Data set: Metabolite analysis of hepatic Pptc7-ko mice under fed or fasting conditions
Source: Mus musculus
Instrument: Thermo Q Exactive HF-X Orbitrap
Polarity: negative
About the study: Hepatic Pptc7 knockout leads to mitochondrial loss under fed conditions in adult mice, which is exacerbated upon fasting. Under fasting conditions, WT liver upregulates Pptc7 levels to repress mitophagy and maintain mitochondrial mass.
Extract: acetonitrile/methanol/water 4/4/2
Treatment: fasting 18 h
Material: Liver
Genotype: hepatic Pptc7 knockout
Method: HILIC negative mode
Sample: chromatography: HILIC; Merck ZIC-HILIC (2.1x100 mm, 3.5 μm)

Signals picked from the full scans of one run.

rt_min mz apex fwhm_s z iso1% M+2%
11.31 500.926 2.6e6 4 1 19 17
11.31 378.026 2.5e6 4 1 20 -
11.31 386.927 2.4e6 6 1 20 -
11.31 401.025 1.7e6 2 - - -
11.31 382.529 1.5e6 4 2 34 -
11.31 386.062 1.4e6 4 - - -
11.31 460.992 1.0e6 2 - - -
11.31 482.915 9.9e5 4 1 34 -
11.31 294.993 8.8e5 4 - - -
11.31 458.521 7.0e5 3 - - -
11.31 766.064 6.7e5 2 - - -
11.31 410.007 6.6e5 2 - - -
11.31 449.515 6.1e5 4 - - -
11.31 412.924 6.0e5 5 - - -
11.31 272.089 6.0e5 5 - - -
11.32 88.987 5.8e6 4 - - -
11.32 102.055 3.7e6 5 - - -
11.32 111.008 3.0e6 6 - - -
11.32 694.221 1.7e6 3 1 28 -
11.32 87.008 1.6e6 14 - - -
11.32 324.945 7.9e5 4 - - -
11.32 266.940 5.9e5 4 - - -
11.32 488.504 5.9e5 2 - - -
11.33 384.966 4.9e6 3 1 11 -
11.33 273.038 3.9e6 4 1 7 -
11.33 272.883 3.5e6 13 - - -
11.33 406.001 2.1e6 4 - - -
11.33 351.015 1.2e6 4 - - -
11.33 346.607 1.1e6 4 2 43 -
11.33 288.978 1.1e6 4 - - -
11.33 130.956 1.1e6 16 - - -
11.33 464.097 1.0e6 2 - - -
11.33 76.969 8.3e5 14 - - -
11.33 273.883 7.5e5 13 - - -
11.33 480.972 7.0e5 3 - - -
11.33 262.953 5.9e5 3 - - -
11.34 116.927 5.7e6 13 - - -
11.34 402.994 3.4e6 3 - - -
11.34 211.001 2.7e6 4 - - -
11.34 501.131 1.4e6 4 1 17 -
11.34 134.894 1.2e6 13 - - -
11.34 462.944 1.1e6 3 - - -
11.34 132.914 8.3e5 5 - - -
11.34 117.928 7.3e5 12 - - -
11.34 480.954 7.0e5 3 - - -
11.34 133.111 6.6e5 4 - - -
11.35 604.070 5.7e6 4 1 20 5
11.35 465.991 2.1e6 4 1 22 -
11.35 388.014 2.0e6 4 1 16 -
11.35 140.011 7.5e5 4 - - -
11.35 217.082 6.2e5 3 - - -
11.35 296.051 6.2e5 4 - - -
11.36 543.968 6.1e5 3 - - -
11.37 210.931 4.1e6 14 - - -
11.38 168.077 6.1e5 8 - - -
11.39 120.037 1.4e6 112 - - -
11.39 114.935 1.0e6 20 - - -
11.40 304.061 1.9e6 5 1 12 -
11.40 313.044 1.8e6 4 - - -
11.40 154.876 1.1e6 13 - - -
11.40 326.074 1.0e6 3 2 26 -
11.40 653.155 6.6e5 4 1 35 -
11.40 172.810 6.6e5 13 - - -
11.40 662.157 1.3e6 4 1 23 -
11.40 330.575 1.0e6 4 - - -
11.40 395.087 7.1e5 4 - - -
11.40 338.066 6.7e5 4 - - -
11.42 231.027 8.6e5 8 - - -
11.44 156.000 5.6e6 102 - - -
11.44 220.064 2.5e6 5 1 10 -
11.44 91.029 1.3e6 20 - - -
11.44 83.049 7.6e5 5 - - -
11.44 505.988 4.7e6 6 1 12 4
11.44 201.025 1.9e6 13 1 12 -
11.44 101.060 1.3e6 6 - - -
11.44 252.490 1.2e6 4 - - -
11.44 462.110 9.7e5 5 - - -
11.44 426.161 8.0e5 6 1 20 -
11.45 217.002 4.3e6 26 - - -
11.45 95.979 7.7e5 28 - - -
11.46 247.057 2.4e6 5 1 9 -
11.47 527.971 1.2e6 9 1 16 -
11.47 243.027 9.3e5 3 - - -
11.47 229.046 8.1e5 6 - - -
11.48 467.035 2.0e6 3 1 16 -
11.48 157.005 1.5e6 39 - - -
11.48 140.985 8.3e5 12 - - -
11.48 334.896 6.6e5 13 - - -
11.48 414.875 6.6e5 6 - - -
11.49 259.022 5.1e6 4 1 6 -
11.49 156.998 3.9e6 97 - - -
11.49 234.921 3.8e6 16 - - -
11.49 336.898 3.5e6 17 1 22 -
11.49 314.930 3.0e6 11 - - -
11.49 236.953 2.4e6 12 - - -
11.49 315.927 1.9e6 11 - - -
11.49 237.950 1.6e6 12 - - -
11.49 412.824 1.3e6 7 1 30 26
11.49 396.865 1.2e6 15 1 30 -
11.49 233.978 1.2e6 19 - - -
